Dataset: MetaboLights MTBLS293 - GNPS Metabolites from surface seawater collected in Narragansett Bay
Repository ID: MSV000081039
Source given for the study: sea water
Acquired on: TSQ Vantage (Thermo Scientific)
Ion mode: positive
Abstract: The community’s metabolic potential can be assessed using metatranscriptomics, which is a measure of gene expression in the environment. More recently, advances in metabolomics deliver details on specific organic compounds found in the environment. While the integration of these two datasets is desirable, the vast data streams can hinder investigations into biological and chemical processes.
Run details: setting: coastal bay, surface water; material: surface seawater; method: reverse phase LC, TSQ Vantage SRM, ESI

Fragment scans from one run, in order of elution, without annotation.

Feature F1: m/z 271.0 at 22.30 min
Mass	271.2	254.1	253.1	252.2	225.9
Rel. Int.	4	5	11	16	100

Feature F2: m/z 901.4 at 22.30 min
Mass	884.9	884.2	883.3	866.2	865.5	586.7	581.1	568.2	567.2
Rel. Int.	9	25	100	4	13	5	5	24	57

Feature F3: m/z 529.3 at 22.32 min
Mass	511.1	510.5	498.6	497.3	483.0	463.0	447.5	319.3	302.9	285.1	241.3	238.0	235.0	189.0
Rel. Int.	100	42	18	14	6	5	6	10	10	18	9	7	9	9

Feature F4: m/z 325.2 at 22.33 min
Mass	325.2	307.2	269.2	268.2
Rel. Int.	13	10	100	20

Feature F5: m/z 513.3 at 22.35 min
Mass	513.4	495.2	485.1	477.2	469.4	414.8	378.6	367.2	351.2	336.3	296.3	259.0	215.4	185.2
Rel. Int.	19	100	20	48	25	22	20	85	98	24	45	46	21	59

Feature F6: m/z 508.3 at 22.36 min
Mass	490.7	489.9	487.5	472.8	471.8	469.6	466.9	462.5	410.8	380.2	329.0	311.3	295.9	151.0
Rel. Int.	98	19	23	32	12	16	6	6	18	9	100	21	13	6

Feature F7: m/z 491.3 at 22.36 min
Mass	491.5	482.8	482.2	473.1	462.4	449.9	445.2	433.3	431.2	392.8	371.3	349.3	340.3	229.8
Rel. Int.	18	17	42	100	35	33	19	27	19	12	18	18	20	42

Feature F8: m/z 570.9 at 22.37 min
Mass	565.5	555.1	554.5	554.0	532.1	528.4	514.6	513.2	386.3	318.8	316.9	306.3	288.2	270.0
Rel. Int.	10	66	8	13	6	7	5	5	5	100	26	10	5	8

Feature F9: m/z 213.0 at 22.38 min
Mass	213.1	198.0	195.0	192.2	185.1	171.9	170.0	166.8	156.1	134.9	119.0	94.8	93.9	87.9
Rel. Int.	49	6	100	11	19	9	29	61	9	6	33	8	21	12

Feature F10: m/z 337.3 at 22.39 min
Mass	336.9	320.3	319.2	301.2	296.3	277.2	237.1	227.1	221.1	218.8	207.0	199.3	175.2	149.2
Rel. Int.	19	9	100	24	7	9	6	6	8	6	11	7	9	6

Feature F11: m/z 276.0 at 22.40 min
Mass	276.1	258.2	257.1	248.3	235.2	234.7	234.1	231.4	219.3	218.0	202.3	199.1	170.0	133.3
Rel. Int.	41	21	30	12	12	100	18	42	11	23	16	11	52	16

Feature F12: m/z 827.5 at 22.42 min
Mass	827.3	809.2	777.6	687.3	631.2	581.3	490.9	489.5	481.1	329.1	317.1	305.1	285.5	263.0
Rel. Int.	71	100	40	19	12	16	33	13	13	12	31	18	23	13

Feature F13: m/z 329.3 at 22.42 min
Mass	329.3	311.2	293.0	283.2	255.3	254.7	251.2	250.2	249.1	248.0	237.1	219.2	199.1	171.3
Rel. Int.	11	100	12	11	41	10	12	11	58	8	93	40	16	9

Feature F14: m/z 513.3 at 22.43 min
Mass	505.3	497.2	496.2	484.6	478.1	460.5	398.7	397.2	378.8	367.4	305.2	237.2	235.0	203.3
Rel. Int.	72	59	100	14	27	18	83	17	19	14	25	19	13	23

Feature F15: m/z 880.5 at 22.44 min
Mass	873.6	865.4	864.2	800.7
Rel. Int.	100	8	24	93

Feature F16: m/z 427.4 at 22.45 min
Mass	427.2	406.8	366.6	349.1	345.1	324.5	310.6	287.0	279.2	269.2	265.3	263.2	141.1	129.0
Rel. Int.	5	8	7	8	10	20	5	59	5	100	6	7	13	35

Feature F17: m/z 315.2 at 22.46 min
Mass	315.2	297.0	269.1	241.2	187.0
Rel. Int.	6	10	20	6	100

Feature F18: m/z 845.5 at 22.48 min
Mass	827.7	809.4	787.3	777.3	711.6	671.4	601.3	581.4	511.4	489.0	311.5	299.3	263.1	261.0
Rel. Int.	83	75	10	7	5	62	59	14	100	25	4	22	10	11

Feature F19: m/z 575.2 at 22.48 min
Mass	557.0	545.4	529.2	503.0	494.2	475.2	474.6	395.2	349.1	331.0	320.0	319.0	257.3	239.3
Rel. Int.	100	8	20	8	6	7	6	20	22	7	24	54	17	22

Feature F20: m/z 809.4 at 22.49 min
Mass	809.5	792.2	766.2	704.0	587.7	584.6	581.9	581.1	504.4	471.5	466.1	342.1	299.3	232.1
Rel. Int.	100	16	12	40	22	53	27	16	15	15	12	10	27	12

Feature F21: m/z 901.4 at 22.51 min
Mass	901.4	883.4	865.5	864.1	691.4	655.4	599.3	581.2	567.1
Rel. Int.	100	72	4	4	5	3	4	4	50

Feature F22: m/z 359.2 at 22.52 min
Mass	359.3	341.3	340.1	318.0	313.0	304.2	301.0	291.2	276.2	275.3	251.3	245.3	200.2	135.1
Rel. Int.	100	43	5	21	5	3	5	8	7	3	3	4	3	3

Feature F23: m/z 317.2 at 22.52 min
Mass	317.3	299.2	284.8	281.0	271.2	245.2	211.1	205.1	203.1	188.2	185.1	182.9	175.2	149.2
Rel. Int.	25	100	9	54	26	8	9	21	11	11	15	14	9	23

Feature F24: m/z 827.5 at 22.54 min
Mass	810.3	668.4	618.3	584.6	554.0	512.3	506.9	434.2	407.2	390.3	314.2	299.2	286.5	285.4
Rel. Int.	100	30	30	52	22	49	25	27	65	65	59	55	40	49

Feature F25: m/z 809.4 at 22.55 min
Mass	809.3	791.5	771.2	756.2	749.7	705.0	651.7	581.2	471.2	317.4	310.8	303.1	285.3	233.2
Rel. Int.	100	9	3	3	18	3	6	28	7	5	6	3	5	3

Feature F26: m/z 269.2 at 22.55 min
Mass	253.0	252.1	226.0	156.0	155.0
Rel. Int.	4	100	13	42	42

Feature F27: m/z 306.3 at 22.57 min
Mass	306.1	289.0	288.2	232.9	216.5	200.0	195.0	166.9	149.1	145.0
Rel. Int.	10	100	9	5	15	4	5	13	4	5

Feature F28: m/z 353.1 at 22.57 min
Mass	353.1	339.3	337.6	335.1	334.1	326.0	317.1	307.1	283.0	239.2	233.0	212.2	177.0	164.1
Rel. Int.	86	11	12	100	18	23	23	58	12	12	13	15	13	15

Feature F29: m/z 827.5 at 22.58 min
Mass	811.2	793.0	691.3	530.8	509.4	353.4	339.0	317.5	302.1	299.1	283.0
Rel. Int.	100	54	48	81	41	7	11	38	14	17	17

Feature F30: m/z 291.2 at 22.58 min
Mass	291.2	273.1	272.3	266.7	255.2	241.2	235.1	231.2	221.2	219.3	207.3	197.2	175.1	151.2
Rel. Int.	37	100	16	22	14	17	23	44	17	18	19	17	25	13

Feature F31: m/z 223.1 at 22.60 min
Mass	223.2	205.1	177.0	141.1
Rel. Int.	5	11	100	35

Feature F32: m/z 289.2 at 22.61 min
Mass	289.3	271.1	268.8	260.9	257.0	239.1	231.0	229.3	221.1	202.9	183.2	168.7	144.9	137.0
Rel. Int.	97	100	67	27	21	20	16	23	34	21	16	17	16	29

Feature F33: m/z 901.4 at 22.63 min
Mass	884.4	883.3	866.6	864.9	672.9	599.1	581.2	568.2	567.2	550.1	549.1	513.1	433.4	267.3
Rel. Int.	81	100	6	5	7	11	8	18	97	4	5	4	5	8

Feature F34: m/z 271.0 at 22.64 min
Mass	253.1	252.1	250.9	225.9	157.2	156.1	155.0
Rel. Int.	17	54	4	100	5	18	13

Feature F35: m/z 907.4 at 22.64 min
Mass	907.6	889.3	837.4	809.3	741.3	723.0	679.3	655.5	605.0	587.2	573.2	571.2	555.2	321.5
Rel. Int.	100	15	2	14	7	6	6	3	10	24	29	27	5	6

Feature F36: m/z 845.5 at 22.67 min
Mass	818.7	666.6	599.7	539.1	529.2	512.1	511.3	438.1	373.4	285.4	281.1	236.1
Rel. Int.	89	30	47	22	99	76	6	100	22	6	27	7

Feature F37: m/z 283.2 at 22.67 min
Mass	283.2	265.2	209.0	197.1	134.0
Rel. Int.	7	20	100	29	4

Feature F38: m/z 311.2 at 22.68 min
Mass	311.3	296.2	293.2	278.4	275.1	251.0	228.4	199.2	149.0	135.1
Rel. Int.	25	17	20	6	5	4	6	5	100	6

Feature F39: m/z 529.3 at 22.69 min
Mass	520.1	519.3	511.1	501.1	487.3	460.9	391.4	383.0	370.9	305.3	303.2	287.6	285.3	195.0
Rel. Int.	33	14	88	18	13	37	12	33	19	11	100	16	75	17

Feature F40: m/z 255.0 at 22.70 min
Mass	255.2	237.2	236.2	219.4	213.1	199.1	197.0	185.0	172.0	149.1	145.1	130.1	109.1	87.9
Rel. Int.	14	44	12	6	14	9	8	6	7	6	6	18	8	100

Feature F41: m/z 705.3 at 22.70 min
Mass	687.3	686.7	667.2	616.0	588.7	517.3	506.6	493.4	477.1	373.4	285.2	269.2	265.1	251.3
Rel. Int.	80	100	34	39	57	43	21	23	96	69	64	29	26	53

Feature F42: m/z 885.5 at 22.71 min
Mass	869.4	868.5	851.4	833.0	583.5	566.3	552.3	486.4	485.2	468.4	442.1	357.3	349.2	300.1
Rel. Int.	51	100	21	14	9	14	23	10	11	8	15	9	10	14

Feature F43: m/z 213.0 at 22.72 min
Mass	213.0	195.1	185.2	177.3	171.0	170.1	166.8	152.1	139.1	119.0	107.2	95.0	93.9	88.0
Rel. Int.	72	100	29	26	44	86	86	13	11	66	15	19	56	37

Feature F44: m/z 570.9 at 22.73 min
Mass	553.3	552.6	540.5	525.3	510.6	491.4	489.4	449.1	317.0
Rel. Int.	9	12	8	7	5	4	5	6	100

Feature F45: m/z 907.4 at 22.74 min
Mass	890.6	889.5	838.3	837.4	751.4	606.2	605.1	588.2	587.3	574.2	573.2	571.2	507.1	311.1
Rel. Int.	46	100	22	66	12	18	82	23	19	27	53	30	15	11

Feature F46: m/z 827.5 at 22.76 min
Mass	827.7	809.4	791.4	789.6	769.1	766.4	711.3	599.2	511.3	471.4	333.2	317.2	299.1	285.2
Rel. Int.	24	43	23	22	25	18	21	29	19	19	25	100	33	49

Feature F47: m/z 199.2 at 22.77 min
Mass	199.2	181.1	163.1	158.0	157.1	152.9	110.9	98.0	96.9	83.9	83.0
Rel. Int.	65	100	10	12	4	5	5	4	10	5	6

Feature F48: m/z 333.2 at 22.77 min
Mass	333.3	315.8	315.0	303.7	297.1	292.1	287.2	276.2	275.1	262.2	203.0	175.0	161.2	140.5
Rel. Int.	24	11	100	11	35	8	21	9	27	10	26	8	7	7

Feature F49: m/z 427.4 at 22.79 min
Mass	427.3	409.1	392.0	390.9	381.3	358.1	347.8	340.6	324.5	287.0	273.2	268.8	241.3	129.0
Rel. Int.	9	23	9	8	6	8	5	6	21	53	6	100	5	20

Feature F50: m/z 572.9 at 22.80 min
Mass	563.7	555.2	554.3	537.3	514.5	473.1	435.1	360.1	347.1	318.9	317.9	317.1	308.0	273.3
Rel. Int.	9	29	27	8	9	7	6	10	12	100	8	35	8	6

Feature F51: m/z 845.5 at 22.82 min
Mass	845.5	827.4	809.5	772.6	765.3	726.9	711.4	583.8	511.1	325.3	317.1	289.1	285.2
Rel. Int.	100	92	6	28	40	40	15	4	39	9	14	11	23

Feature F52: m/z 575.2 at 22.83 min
Mass	566.0	558.0	557.2	503.7	449.2	395.2	382.7	352.3	349.3	331.5	321.2	318.9	257.2	239.0
Rel. Int.	18	7	100	8	9	29	8	9	35	14	16	16	16	12

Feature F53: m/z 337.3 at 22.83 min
Mass	337.5	335.2	319.2	295.1	291.0	279.2	269.2	267.3	265.3	262.1	252.2	215.0	186.0	170.1
Rel. Int.	30	9	100	10	8	15	13	10	11	9	15	15	10	9

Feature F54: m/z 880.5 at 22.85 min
Mass	862.6	845.3	843.5	837.1	692.9
Rel. Int.	44	100	7	12	69

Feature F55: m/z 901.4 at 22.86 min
Mass	901.4	892.0	883.1	673.6	640.0	581.2	567.3	329.0
Rel. Int.	100	4	59	3	4	5	64	5

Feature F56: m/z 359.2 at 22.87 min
Mass	359.3	341.1	318.1	317.6	313.0	299.1	278.0	268.1	261.2	239.3	211.2	187.2	185.1	109.2
Rel. Int.	100	48	5	3	7	4	3	2	3	5	2	3	5	3

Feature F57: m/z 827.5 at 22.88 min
Mass	810.5	809.6	792.3	699.5	659.6	581.2	526.2	525.1	484.5	392.3	334.0	318.2	300.4	299.2
Rel. Int.	81	67	38	68	33	25	44	20	25	45	91	67	100	52

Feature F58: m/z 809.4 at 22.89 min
Mass	809.5	790.6	765.5	751.4	691.8	691.0	675.6	599.0	581.2	541.6	489.4	473.4	463.1	263.3
Rel. Int.	100	6	6	6	9	4	7	6	18	7	10	4	2	3

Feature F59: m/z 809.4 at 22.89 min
Mass	809.5	792.9	750.8	737.9	698.2	694.9	581.9	507.6	492.3	490.2	461.4	408.5	390.3	317.2
Rel. Int.	37	27	100	39	66	63	24	14	16	70	60	29	83	48

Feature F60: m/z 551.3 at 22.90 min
Mass	542.6	541.9	533.7	533.2	532.2	513.5	497.1	482.7	468.3	465.6	362.0	325.1	233.1	224.2
Rel. Int.	15	59	16	100	17	18	9	11	12	11	11	31	42	13

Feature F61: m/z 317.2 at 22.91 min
Mass	303.0	300.1	277.1	259.5	254.2	246.3	244.1	243.2	215.9	213.5	211.1	202.4	190.2	158.0
Rel. Int.	11	100	23	23	9	16	22	11	12	18	9	14	15	19

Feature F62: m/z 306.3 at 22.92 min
Mass	306.3	289.1	288.1	278.1	265.0	264.4	263.1	216.3	199.9	144.9
Rel. Int.	19	100	20	10	15	5	6	7	5	5

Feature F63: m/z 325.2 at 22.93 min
Mass	325.2	307.1	269.1	268.2	212.9
Rel. Int.	12	9	100	37	5

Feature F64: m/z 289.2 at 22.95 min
Mass	289.3	274.0	271.3	259.2	245.1	235.1	233.1	230.2	229.2	221.0	205.4	189.0	174.2	160.8
Rel. Int.	35	15	100	22	16	13	62	39	14	38	17	13	17	16

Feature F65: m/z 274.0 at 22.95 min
Mass	274.0	259.0	256.9	256.2	245.9	231.2	168.0
Rel. Int.	11	11	4	7	100	4	82

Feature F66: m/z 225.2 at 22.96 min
Mass	225.2	207.1	197.1	189.0	183.9	169.1	167.4	166.0	149.2	147.1	140.1	100.0	94.9	83.0
Rel. Int.	38	41	16	23	23	21	11	13	13	10	10	100	14	11

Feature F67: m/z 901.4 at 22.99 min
Mass	901.8	884.0	883.3	599.1	568.1	567.2	341.3	267.4
Rel. Int.	11	18	29	15	21	100	4	7

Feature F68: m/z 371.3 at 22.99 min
Mass	371.5	370.9	335.2	329.9	329.2	327.8	311.0	309.1	259.1	240.8	228.4	218.2	146.9	129.1
Rel. Int.	17	41	10	14	26	15	14	10	100	48	21	10	28	70

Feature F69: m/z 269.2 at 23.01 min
Mass	269.3	251.1	233.1	219.1	155.1	106.9
Rel. Int.	4	100	7	6	50	26

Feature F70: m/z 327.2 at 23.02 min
Mass	327.2	309.2	300.1	295.2	285.3	283.2	281.2	232.9	229.1	227.6	225.1	214.9	209.2	201.0
Rel. Int.	100	56	6	48	7	9	7	7	8	9	7	26	6	6

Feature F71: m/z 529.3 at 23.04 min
Mass	520.2	512.4	511.3	510.7	493.2	491.2	486.5	473.5	469.4	397.2	371.2	303.3	302.7	284.3
Rel. Int.	40	28	100	19	15	29	18	15	20	15	22	35	40	19

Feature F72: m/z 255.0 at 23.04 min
Mass	255.3	240.1	237.1	236.2	214.1	213.2	211.9	197.1	195.2	171.0	159.2	130.1	108.9	87.9
Rel. Int.	13	7	34	8	6	8	6	8	8	7	6	9	7	100

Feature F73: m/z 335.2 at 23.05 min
Mass	335.2	317.1	299.2	291.9	276.3	275.1	273.3	255.3	223.1	205.4	189.1	185.4	167.3	149.0
Rel. Int.	15	100	29	11	14	10	15	19	8	10	9	9	12	27

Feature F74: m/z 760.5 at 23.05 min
Mass	742.6	725.0	715.1	714.1	700.2	696.2	601.2	583.8	581.2	546.7	520.9	460.8	283.3	261.0
Rel. Int.	100	31	29	47	44	42	26	48	61	65	33	90	63	21

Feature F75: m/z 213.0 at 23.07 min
Mass	213.0	196.0	195.1	194.0	185.2	177.2	171.9	170.8	170.1	166.8	156.9	152.2	118.9	94.0
Rel. Int.	49	10	100	16	12	17	13	17	64	59	15	7	50	32

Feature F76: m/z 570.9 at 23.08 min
Mass	553.3	534.7	488.2	316.8
Rel. Int.	12	16	7	100

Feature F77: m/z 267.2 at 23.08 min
Mass	267.2	249.1	231.1	217.2	212.1	211.0	188.8	185.1	172.8	159.2	154.8	147.1	135.2	99.0
Rel. Int.	17	100	12	8	7	96	22	28	12	12	40	12	11	23

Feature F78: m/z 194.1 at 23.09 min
Mass	194.0	179.1	177.1	176.2	166.0	152.9	152.4	151.2	138.2	135.0	124.0	99.9	88.1	57.9
Rel. Int.	27	9	7	10	67	71	15	6	4	100	5	6	8	18

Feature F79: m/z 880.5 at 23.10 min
Mass	880.6	863.1	862.0	844.3	627.9	606.5	529.1	313.2
Rel. Int.	100	55	44	11	18	13	21	9

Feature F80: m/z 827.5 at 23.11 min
Mass	827.3	809.1	790.8	781.3	717.5	712.1	624.0	601.5	517.4	493.2	489.5	461.4	431.5	285.0
Rel. Int.	12	100	26	21	28	8	9	21	18	24	11	9	9	9

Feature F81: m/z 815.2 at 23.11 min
Mass	797.0	778.3	756.6	739.4	718.8	698.6	590.0	578.1	496.4	449.2
Rel. Int.	45	42	100	21	9	57	19	50	81	7

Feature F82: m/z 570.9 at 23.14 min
Mass	555.2	554.3	515.1	511.1	359.8	347.3	318.8	317.9	316.9
Rel. Int.	48	4	7	4	6	25	100	12	60

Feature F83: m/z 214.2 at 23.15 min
Mass	214.2	202.2	197.0	196.0	172.8	158.1	130.0
Rel. Int.	100	5	4	8	21	28	85

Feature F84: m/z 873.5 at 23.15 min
Mass	873.6	873.1	842.5	812.9	737.7	668.6	663.2	571.3	560.6	551.6	539.1	534.2	473.2	345.1
Rel. Int.	100	87	10	9	29	16	24	18	8	8	6	42	18	13

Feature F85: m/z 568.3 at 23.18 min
Mass	563.1	551.2	550.4	538.5	536.8	533.2	511.4	507.2	489.3	460.9	457.2	369.1	325.2	233.2
Rel. Int.	10	60	18	5	5	100	6	5	5	5	19	7	9	25

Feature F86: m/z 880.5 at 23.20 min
Mass	844.9	842.5	837.4	823.6	819.6	781.8	569.6	539.4	517.4	489.0
Rel. Int.	13	7	100	24	12	11	11	22	65	7

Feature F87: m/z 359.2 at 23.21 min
Mass	359.2	342.2	341.2	328.3	318.0	317.4	303.3	301.2	299.2	290.1	276.3	235.1	231.1	226.2
Rel. Int.	100	4	54	10	11	13	4	7	6	3	4	3	4	3

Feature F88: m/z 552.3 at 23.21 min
Mass	542.8	534.8	534.0	533.4	517.1	470.3	354.5	328.3	325.9	325.1	324.2	307.1	233.1	215.2
Rel. Int.	15	11	100	40	12	22	22	11	24	17	14	11	17	18

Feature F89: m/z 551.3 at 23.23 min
Mass	541.7	533.2	468.5	459.0	325.1	233.1	225.1	215.2
Rel. Int.	6	100	4	6	26	30	6	10

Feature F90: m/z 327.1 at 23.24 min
Mass	327.1	310.1	309.2	252.0	251.1	234.1	233.0	230.1	229.1	228.2	216.0	215.0	154.0	153.1
Rel. Int.	78	33	16	10	12	100	56	45	50	19	89	67	15	16

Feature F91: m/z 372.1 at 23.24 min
Mass	372.4	357.8	353.8	345.0	336.1	330.1	327.1	326.6	313.2	260.4	259.2	147.0	130.2	129.0
Rel. Int.	79	10	33	9	9	13	100	13	9	10	70	31	11	10
